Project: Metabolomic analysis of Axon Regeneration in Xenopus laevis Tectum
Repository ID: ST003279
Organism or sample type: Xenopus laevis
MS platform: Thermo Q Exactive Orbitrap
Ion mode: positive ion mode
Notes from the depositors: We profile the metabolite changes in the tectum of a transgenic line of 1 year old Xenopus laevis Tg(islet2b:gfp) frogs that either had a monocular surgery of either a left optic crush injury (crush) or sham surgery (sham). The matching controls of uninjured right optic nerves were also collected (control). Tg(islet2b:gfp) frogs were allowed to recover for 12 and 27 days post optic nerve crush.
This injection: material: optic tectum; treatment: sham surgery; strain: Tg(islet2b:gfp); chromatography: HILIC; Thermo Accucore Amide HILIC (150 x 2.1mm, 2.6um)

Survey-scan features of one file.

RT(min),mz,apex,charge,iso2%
1.76,217.1039,4.9e5,-,-
1.76,321.1299,4.9e5,1,-
1.76,346.3091,4.9e5,1,-
1.76,367.1032,4.9e5,-,-
1.76,478.2913,4.9e5,1,36
1.76,440.3566,4.8e5,-,-
1.76,349.1820,4.8e5,-,-
1.76,867.5229,4.7e5,1,-
1.76,396.3306,4.7e5,1,-
1.76,468.3879,4.7e5,1,-
1.76,654.3955,4.6e5,1,26
1.76,578.9036,4.5e5,-,-
1.76,366.3201,4.5e5,1,-
1.76,277.1039,4.4e5,-,-
1.76,365.1559,4.4e5,-,-
1.76,233.2004,4.4e5,-,-
1.76,483.1636,4.4e5,1,-
1.76,308.2419,4.3e5,-,-
1.76,498.3982,4.3e5,1,-
1.76,219.0943,4.2e5,-,-
1.76,512.4141,4.1e5,-,-
1.76,664.4608,4.1e5,1,-
1.76,221.0735,3.9e5,-,-
1.76,570.4555,3.7e5,1,-
1.76,190.0857,3.6e5,-,-
1.76,842.5022,3.6e5,1,-
1.76,299.3046,3.6e5,-,-
1.76,312.2885,3.5e5,-,-
1.76,313.3200,3.4e5,1,-
1.76,352.3044,3.3e5,-,-
1.76,348.3248,3.3e5,-,-
1.76,153.1382,3.3e5,-,-
1.76,434.2652,3.3e5,1,-
1.76,353.1441,3.1e5,-,-
1.76,400.3043,3.1e5,-,-
1.76,263.0880,3.1e5,-,-
1.76,326.3769,2.9e5,-,-
1.76,318.2780,2.9e5,-,-
1.76,542.4243,2.9e5,-,-
1.76,698.4217,2.8e5,1,49
